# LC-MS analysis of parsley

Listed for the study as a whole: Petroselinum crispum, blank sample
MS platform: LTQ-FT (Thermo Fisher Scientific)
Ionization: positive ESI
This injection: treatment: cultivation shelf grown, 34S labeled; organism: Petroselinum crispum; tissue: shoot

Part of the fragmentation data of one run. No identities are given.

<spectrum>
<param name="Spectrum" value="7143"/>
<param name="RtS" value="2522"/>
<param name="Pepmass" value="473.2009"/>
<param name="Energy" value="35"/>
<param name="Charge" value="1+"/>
<mzs>456.1063 455.3188 454.4440 442.3560 437.1891 436.3772 435.0969 429.1797 428.4101 420.8932 413.0194 387.1617 384.3988 383.3529 369.0959 366.2503 352.8333 324.1337 320.9898 320.0527 311.2653 294.9121 294.0376 260.9169 249.0806 231.0631 225.0700 207.0798 204.0841 189.0759 165.1529 162.0898 161.0417 149.0786 147.0591</mzs>
<intensities>100.0 52.6 37.7 3.5 8.1 6.8 12.5 15.9 2.6 3.9 2.9 4.6 2.3 13.8 2.2 3.9 2.8 10.2 7.1 2.2 3.9 2.9 31.0 4.7 15.1 6.8 12.4 97.7 6.5 11.7 2.9 5.5 4.0 8.5 2.3</intensities>
</spectrum>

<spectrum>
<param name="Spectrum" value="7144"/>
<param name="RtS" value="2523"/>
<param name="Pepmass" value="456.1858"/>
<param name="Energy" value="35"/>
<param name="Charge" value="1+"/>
<mzs>438.0996 420.1009 411.1560 366.2055 336.2065 324.1285 306.1817 294.1201 276.2236 258.1602 204.0664 186.0034 162.0895 158.1087 144.1135 143.0753</mzs>
<intensities>17.9 2.4 2.4 11.0 5.5 16.5 8.3 100.0 8.0 2.3 52.0 8.0 3.5 2.3 2.2 2.8</intensities>
</spectrum>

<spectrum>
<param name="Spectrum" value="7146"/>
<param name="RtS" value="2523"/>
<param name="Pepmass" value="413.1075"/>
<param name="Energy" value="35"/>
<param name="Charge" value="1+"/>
<mzs>404.2567 403.1270 396.1966 395.1824 394.1764 393.1884 386.2514 385.2236 383.6707 377.1648 376.2938 369.1576 367.0014 365.9615 365.2327 358.4360 353.0615 351.4073 350.2421 295.0092 289.0636 251.1272 250.2036 248.9703 248.2764 233.1620 230.8719 203.1971 147.0600 127.0015</mzs>
<intensities>5.0 3.9 4.4 76.6 100.0 3.0 2.7 3.9 2.1 10.5 6.3 7.7 5.0 4.2 2.7 2.1 2.2 4.9 6.3 3.0 6.1 8.3 2.9 7.4 3.6 5.3 14.3 2.1 2.0 3.8</intensities>
</spectrum>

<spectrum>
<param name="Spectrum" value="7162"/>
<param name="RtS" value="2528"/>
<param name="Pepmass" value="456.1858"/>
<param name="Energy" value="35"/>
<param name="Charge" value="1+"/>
<mzs>438.2071 437.2004 420.3318 411.1837 393.3075 366.1916 336.2434 324.2100 306.1139 294.1771 276.0918 258.1434 204.0566 186.1108 162.0696 158.0902 143.0521</mzs>
<intensities>20.2 5.2 2.8 9.1 2.7 10.6 6.5 14.2 7.9 100.0 9.1 2.9 51.4 8.4 3.3 3.3 4.6</intensities>
</spectrum>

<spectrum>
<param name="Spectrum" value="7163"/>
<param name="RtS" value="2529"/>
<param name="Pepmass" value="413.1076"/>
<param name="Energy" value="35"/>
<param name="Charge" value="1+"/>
<mzs>403.4383 395.2179 394.1920 377.2482 371.2529 369.1472 367.1852 366.2218 350.3297 349.3900 326.0150 321.2084 295.0238 288.2346 287.0668 263.2245 258.9228 251.0138 249.7530 249.0763 233.0746 230.8501 215.1118</mzs>
<intensities>2.2 72.2 100.0 4.6 6.3 10.2 5.6 4.0 2.8 2.1 2.2 2.6 9.6 2.2 4.5 2.3 2.6 4.6 3.1 8.6 2.1 6.7 3.8</intensities>
</spectrum>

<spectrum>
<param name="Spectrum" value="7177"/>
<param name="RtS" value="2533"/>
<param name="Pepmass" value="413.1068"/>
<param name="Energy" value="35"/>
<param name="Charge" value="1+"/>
<mzs>404.3855 395.1917 394.2557 393.4656 376.9301 369.1710 368.1847 366.7358 362.2384 358.9978 353.1042 351.0166 349.9901 337.2520 335.0478 332.1615 330.1590 325.1912 323.0165 303.2483 295.2898 289.0541 287.1696 272.7878 258.9896 256.9814 251.1558 250.0428 249.0414 247.2031 243.1580 233.1084 231.2777 215.0950 163.1467 126.9354</mzs>
<intensities>5.9 77.2 100.0 10.4 8.3 17.0 2.4 11.6 2.4 3.2 2.9 6.0 7.0 5.8 2.4 2.9 2.8 3.0 2.8 2.6 5.7 9.0 11.0 3.0 3.4 2.3 7.6 3.2 10.9 4.9 2.9 4.4 3.2 3.1 3.3 2.4</intensities>
</spectrum>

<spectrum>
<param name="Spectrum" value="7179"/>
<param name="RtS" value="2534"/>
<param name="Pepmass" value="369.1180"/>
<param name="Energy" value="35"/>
<mzs>351.2298 203.0492 176.9799 145.0494</mzs>
<intensities>2.8 2.5 100.0 5.0</intensities>
</spectrum>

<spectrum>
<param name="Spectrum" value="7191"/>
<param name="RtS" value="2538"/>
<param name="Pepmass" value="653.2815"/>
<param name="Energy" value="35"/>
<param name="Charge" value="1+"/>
<mzs>636.3167 635.2809 634.3430 619.3890 618.3776 617.4733 616.5493 607.2705 591.3262 573.2744 539.3196 538.2625 442.2543 441.2149 424.3148 396.1479 358.2446 357.2009 340.2557 339.2110 322.1643 296.1008 280.1533 261.1520 260.1854 252.2412</mzs>
<intensities>11.5 100.0 39.4 3.7 10.3 10.6 2.4 2.2 2.2 5.2 4.3 9.6 6.3 27.1 3.2 2.0 3.5 36.4 8.4 19.1 5.5 4.0 3.4 3.4 6.4 2.9</intensities>
</spectrum>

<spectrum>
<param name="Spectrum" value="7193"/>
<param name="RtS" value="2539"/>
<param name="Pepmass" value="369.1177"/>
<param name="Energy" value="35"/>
<mzs>351.2150 203.0645 177.0203 145.0371</mzs>
<intensities>3.4 3.1 100.0 6.5</intensities>
</spectrum>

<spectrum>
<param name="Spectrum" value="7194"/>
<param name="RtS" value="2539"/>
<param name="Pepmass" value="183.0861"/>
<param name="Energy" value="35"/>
<mzs>164.9600 146.9586 141.8477 129.0249 111.0231 99.0197 69.0178</mzs>
<intensities>100.0 61.4 3.2 11.4 3.3 2.6 3.6</intensities>
</spectrum>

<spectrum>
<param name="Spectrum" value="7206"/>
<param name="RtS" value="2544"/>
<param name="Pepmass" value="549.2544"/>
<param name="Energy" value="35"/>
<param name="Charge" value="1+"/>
<mzs>531.2701 530.4196 519.3868 517.3113 503.3897 501.5170 417.2696 416.4992 414.9099 373.1479 369.3744 329.2308 301.0766 211.1434 193.1756 175.1024</mzs>
<intensities>18.0 9.2 2.2 2.3 2.7 3.1 3.7 2.1 2.8 78.9 2.0 2.0 18.5 100.0 26.5 20.0</intensities>
</spectrum>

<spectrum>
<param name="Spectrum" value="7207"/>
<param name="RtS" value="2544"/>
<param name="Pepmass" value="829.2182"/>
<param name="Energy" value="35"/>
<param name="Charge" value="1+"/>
<mzs>796.2983 671.2144 653.3248 301.1041 286.0540 258.1108</mzs>
<intensities>5.7 3.2 2.0 100.0 8.3 2.1</intensities>
</spectrum>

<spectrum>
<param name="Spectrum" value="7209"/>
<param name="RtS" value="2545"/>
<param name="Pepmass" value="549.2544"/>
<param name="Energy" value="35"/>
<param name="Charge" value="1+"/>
<mzs>541.2358 540.4677 536.0638 534.5285 533.7844 532.3508 531.2382 519.4536 518.5608 506.4147 504.4037 488.3858 484.0346 478.9067 477.2294 470.3167 455.8685 388.4614 386.2504 385.3722 374.0209 373.2082 371.8011 370.2985 367.2396 357.2498 355.3291 340.2928 310.1039 302.1652 301.1603 287.3438 263.3064 211.2080 192.9362 176.0562</mzs>
<intensities>8.0 12.9 8.7 7.8 13.8 100.0 37.0 6.8 7.8 23.2 13.4 8.2 21.3 12.6 8.1 8.7 9.9 13.5 9.3 6.9 18.2 35.5 14.8 9.3 15.2 9.5 9.4 12.6 23.6 37.2 26.0 6.5 10.8 48.6 11.4 6.5</intensities>
</spectrum>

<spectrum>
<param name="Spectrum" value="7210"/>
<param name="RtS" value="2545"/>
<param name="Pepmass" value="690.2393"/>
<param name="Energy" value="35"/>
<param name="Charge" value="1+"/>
<mzs>558.3803 433.1227 420.2296 402.2245 288.2886 271.0701 270.2819 258.1235 240.0609</mzs>
<intensities>2.4 2.2 100.0 2.3 2.9 17.9 4.9 34.6 21.7</intensities>
</spectrum>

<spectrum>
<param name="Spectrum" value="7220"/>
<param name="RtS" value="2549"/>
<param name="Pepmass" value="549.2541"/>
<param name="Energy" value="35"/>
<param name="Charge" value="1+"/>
<mzs>531.1320 373.0432 338.9648 301.2617 211.1305 193.0345 175.1631</mzs>
<intensities>12.1 73.0 2.5 5.7 100.0 33.5 16.3</intensities>
</spectrum>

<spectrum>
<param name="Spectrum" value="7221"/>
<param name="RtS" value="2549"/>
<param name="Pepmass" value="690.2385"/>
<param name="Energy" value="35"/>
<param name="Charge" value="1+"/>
<mzs>558.3785 540.2127 433.2465 420.2375 402.2178 384.3062 288.2178 271.0441 270.1396 258.1625 240.1705</mzs>
<intensities>7.0 5.6 2.1 100.0 4.3 5.8 5.5 19.1 21.1 31.6 25.5</intensities>
</spectrum>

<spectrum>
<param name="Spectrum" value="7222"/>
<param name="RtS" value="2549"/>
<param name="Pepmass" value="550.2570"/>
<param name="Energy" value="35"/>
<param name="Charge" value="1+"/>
<mzs>532.3161 531.2455 519.4105 518.2928 514.2255 513.2230 506.2784 496.4154 494.7680 489.2371 485.3702 463.1993 462.3151 451.3958 421.4518 418.2374 402.0281 396.4375 388.1940 387.3583 386.2287 382.1827 374.3841 373.0745 346.2146 338.3417 334.9478 329.3844 310.0082 302.2530 301.1787 215.9948 213.1311 212.0825 210.9828 180.8970</mzs>
<intensities>100.0 47.7 34.2 11.7 15.7 14.2 23.0 29.7 13.0 14.9 12.2 28.8 28.9 16.2 11.4 18.9 15.8 16.6 21.2 16.6 18.0 15.4 52.3 62.4 29.3 12.3 13.0 13.3 30.2 54.7 24.1 11.7 11.8 26.6 64.1 14.2</intensities>
</spectrum>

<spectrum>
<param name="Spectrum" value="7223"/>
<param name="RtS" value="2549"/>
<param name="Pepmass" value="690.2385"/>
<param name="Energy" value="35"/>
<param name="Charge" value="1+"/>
<mzs>673.4449 559.3787 558.2860 541.3640 540.3050 433.1216 421.3246 420.2928 402.2620 384.3320 288.2038 272.0911 271.1099 270.1464 259.2087 258.1489 241.1743 240.1393</mzs>
<intensities>3.5 2.7 8.7 3.7 9.8 2.2 17.2 100.0 5.3 6.5 6.8 2.8 23.8 24.0 2.8 31.4 2.5 19.3</intensities>
</spectrum>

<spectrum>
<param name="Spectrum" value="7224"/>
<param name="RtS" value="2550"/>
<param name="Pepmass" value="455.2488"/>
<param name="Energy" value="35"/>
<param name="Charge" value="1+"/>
<mzs>446.9685 446.3348 437.2945 436.3889 428.4147 427.2406 423.3619 419.1465 418.3568 417.4895 411.2982 409.2135 401.0430 395.1327 393.2058 368.3627 367.4456 351.2425 332.2800 323.1153 315.2733 310.2536 307.3654 304.9002 304.2794 293.2313 292.3376 291.1468 290.1852 275.3253 272.2007 257.0509 207.0476 160.9673 149.0674 143.0285</mzs>
<intensities>7.9 25.3 100.0 55.6 5.1 8.8 5.3 7.2 15.1 12.2 35.8 4.4 6.2 7.8 8.6 4.0 15.3 9.4 4.0 24.1 5.3 7.7 4.2 5.0 5.5 13.6 6.9 8.7 7.0 10.1 8.1 4.4 6.5 19.4 4.1 15.7</intensities>
</spectrum>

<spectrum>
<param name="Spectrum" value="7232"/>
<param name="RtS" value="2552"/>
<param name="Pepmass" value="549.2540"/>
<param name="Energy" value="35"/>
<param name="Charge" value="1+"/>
<mzs>531.2864 530.5627 505.3087 484.1250 372.9540 301.1349 287.1398 211.1676 193.0812 175.0676</mzs>
<intensities>8.9 2.2 3.7 2.2 85.8 6.6 2.2 100.0 39.9 19.9</intensities>
</spectrum>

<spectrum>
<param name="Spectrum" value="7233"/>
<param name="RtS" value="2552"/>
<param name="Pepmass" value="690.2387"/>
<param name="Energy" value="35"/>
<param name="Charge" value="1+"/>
<mzs>672.3856 558.3132 540.2822 475.1472 457.2295 439.2534 420.2444 402.2330 384.3007 379.1570 366.2546 313.2130 288.1628 271.1132 270.1448 258.1844 252.2112 246.1947 240.1596</mzs>
<intensities>4.2 44.7 38.4 3.5 6.3 2.6 88.3 19.3 12.9 8.1 2.1 2.2 30.2 17.1 100.0 13.6 6.1 5.5 6.8</intensities>
</spectrum>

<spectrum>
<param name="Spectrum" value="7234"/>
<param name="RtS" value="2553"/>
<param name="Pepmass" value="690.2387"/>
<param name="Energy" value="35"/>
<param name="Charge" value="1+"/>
<mzs>673.3997 672.3845 559.3073 558.2834 541.3645 540.2774 457.1656 439.2422 421.2890 420.2355 403.2445 402.2729 385.2723 384.2740 380.2487 379.2318 313.0488 289.2815 288.2099 272.1872 271.1254 270.1405 258.1775 252.2043 246.0977 240.1983</mzs>
<intensities>3.4 5.9 9.2 32.4 9.4 26.0 4.6 2.4 16.7 80.7 2.2 17.5 2.7 16.4 2.7 6.1 2.3 3.3 22.8 3.9 26.5 100.0 8.3 3.9 4.9 5.6</intensities>
</spectrum>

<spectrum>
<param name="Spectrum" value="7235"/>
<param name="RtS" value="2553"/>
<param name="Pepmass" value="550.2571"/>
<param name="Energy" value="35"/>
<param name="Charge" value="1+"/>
<mzs>540.7501 532.1630 530.9988 522.5267 513.5057 507.4036 506.2416 504.9842 504.1462 490.5900 488.4249 474.8878 463.8843 428.5253 427.3320 421.3148 419.0956 411.4654 403.0090 391.0732 387.8254 375.0325 373.1921 346.1893 343.1527 341.3589 338.2174 323.0208 310.2144 307.1403 302.2596 268.1444 259.0601 212.1906 211.1735 180.9421</mzs>
<intensities>10.6 100.0 40.4 8.6 17.9 9.7 58.7 11.3 24.7 12.9 13.9 9.4 8.5 9.7 15.6 14.3 16.4 14.9 14.8 23.5 13.4 16.7 27.9 18.0 12.5 11.0 14.5 12.0 57.2 9.9 14.0 9.0 10.8 36.2 42.4 14.6</intensities>
</spectrum>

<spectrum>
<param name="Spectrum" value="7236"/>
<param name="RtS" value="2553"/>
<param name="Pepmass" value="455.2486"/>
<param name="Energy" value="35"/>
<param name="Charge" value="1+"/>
<mzs>446.2974 445.5316 438.2791 437.1847 436.2245 427.2816 419.2862 418.2149 411.2861 409.2802 405.2797 393.2892 390.8443 374.4259 373.3701 372.4512 369.3075 367.3060 363.1529 350.9786 347.1774 333.1898 330.1017 323.1275 310.2764 307.1374 301.1506 295.1610 293.2776 290.2210 285.3254 272.1497 244.7708 189.2196 160.9485 142.9492</mzs>
<intensities>9.8 22.6 8.0 100.0 67.5 4.1 20.7 15.5 40.2 10.8 4.1 11.4 11.5 4.4 11.0 5.1 4.1 10.7 5.2 6.4 4.7 5.0 4.5 7.5 5.9 7.7 4.8 3.9 10.0 3.7 6.9 4.6 5.2 5.1 19.8 15.6</intensities>
</spectrum>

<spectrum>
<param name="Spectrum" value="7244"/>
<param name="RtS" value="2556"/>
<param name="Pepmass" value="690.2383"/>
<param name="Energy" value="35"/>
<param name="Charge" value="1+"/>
<mzs>673.4174 672.3401 559.3519 558.2560 541.4019 540.2968 475.1636 458.2991 457.2746 421.2802 420.2138 403.1680 402.2576 385.2792 384.2965 379.2287 313.3071 289.2462 288.1480 271.1530 270.1081 252.1671 246.2511</mzs>
<intensities>3.5 4.8 12.4 40.1 10.8 30.4 4.2 2.6 5.7 15.0 67.2 4.1 18.7 2.9 12.2 3.9 2.1 4.1 27.0 26.8 100.0 4.2 4.0</intensities>
</spectrum>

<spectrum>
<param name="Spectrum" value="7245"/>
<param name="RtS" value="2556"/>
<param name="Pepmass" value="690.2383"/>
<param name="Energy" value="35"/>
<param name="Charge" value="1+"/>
<mzs>674.3724 673.3654 560.3471 559.3096 558.4548 542.3577 541.3133 540.3065 476.2258 475.0804 458.2778 422.2686 421.2460 420.2593 404.3192 403.2089 402.1985 386.2889 385.1953 384.2097 380.1042 379.1980 367.2028 314.1938 313.2202 290.1689 289.2465 288.1731 272.1314 271.1346 270.1460 258.0872 253.1880 252.2056 247.1982 246.0804</mzs>
<intensities>3.5 11.2 12.0 50.8 11.2 13.5 45.2 9.3 4.1 3.1 5.7 13.9 66.8 50.2 4.4 18.7 14.3 4.1 16.9 11.9 4.8 3.5 4.6 2.8 4.5 2.9 17.2 28.0 16.5 84.4 100.0 2.5 3.8 4.8 2.7 3.9</intensities>
</spectrum>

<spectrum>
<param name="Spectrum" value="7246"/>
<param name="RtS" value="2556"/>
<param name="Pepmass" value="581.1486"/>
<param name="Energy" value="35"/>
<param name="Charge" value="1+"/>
<mzs>449.1750 419.2663 287.0570</mzs>
<intensities>43.4 3.5 100.0</intensities>
</spectrum>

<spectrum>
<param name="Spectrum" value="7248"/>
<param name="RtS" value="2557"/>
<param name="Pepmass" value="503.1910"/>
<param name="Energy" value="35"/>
<mzs>493.3996 486.1736 485.3289 484.7120 483.2307 473.4635 471.0851 467.2382 459.5071 443.2753 439.4142 430.1160 428.3451 424.9469 423.3659 422.0226 416.3003 413.2428 411.3315 407.2215 383.2480 371.0816 349.0071 341.2572 335.1914 332.8080 323.2664 317.1189 304.9633 285.6873 274.1580 271.2447 230.7873 227.0909 190.0119 163.1018</mzs>
<intensities>9.0 26.0 39.6 25.2 6.8 6.0 10.2 13.7 7.4 6.2 7.4 9.6 16.2 6.4 13.3 6.0 23.1 22.7 8.8 11.3 15.8 100.0 12.9 51.1 13.0 8.2 51.8 24.0 9.2 6.4 10.5 10.4 13.9 10.6 9.3 6.9</intensities>
</spectrum>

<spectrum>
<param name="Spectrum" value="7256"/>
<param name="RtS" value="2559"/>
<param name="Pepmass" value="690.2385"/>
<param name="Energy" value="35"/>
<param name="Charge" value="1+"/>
<mzs>674.3564 673.4733 583.2646 560.3455 559.2913 558.1763 542.2961 541.2759 540.3401 459.3796 458.2744 457.4329 440.2131 422.2411 421.2867 420.1965 404.3400 403.2997 402.2192 385.2650 384.1523 380.2002 379.1520 367.1926 314.1135 313.2499 290.2899 289.1544 288.1699 272.1951 271.1480 270.1340 253.1852 252.2064 247.1677 246.1765</mzs>
<intensities>3.1 6.7 2.4 13.1 50.9 9.8 8.3 41.3 7.0 2.5 7.1 4.4 4.1 9.6 60.3 47.3 3.6 19.3 14.1 16.5 11.3 4.7 4.1 3.0 4.0 3.7 4.2 14.4 24.4 18.3 86.7 100.0 3.8 4.7 2.1 6.5</intensities>
</spectrum>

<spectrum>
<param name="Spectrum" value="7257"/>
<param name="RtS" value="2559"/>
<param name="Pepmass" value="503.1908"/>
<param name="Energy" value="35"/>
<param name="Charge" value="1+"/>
<mzs>485.8120 484.9862 472.8072 459.0891 438.4983 421.8253 416.2933 371.1691 352.8959 341.1405 335.2363 327.2835 323.1738 317.0792 311.1386 306.1595 291.1608 279.2685 217.1765 187.1010 175.1093 161.1298</mzs>
<intensities>4.9 22.3 4.2 3.6 2.5 2.9 6.7 14.5 3.9 29.7 2.4 7.0 100.0 2.3 29.0 2.5 6.2 2.4 2.2 3.1 7.0 9.2</intensities>
</spectrum>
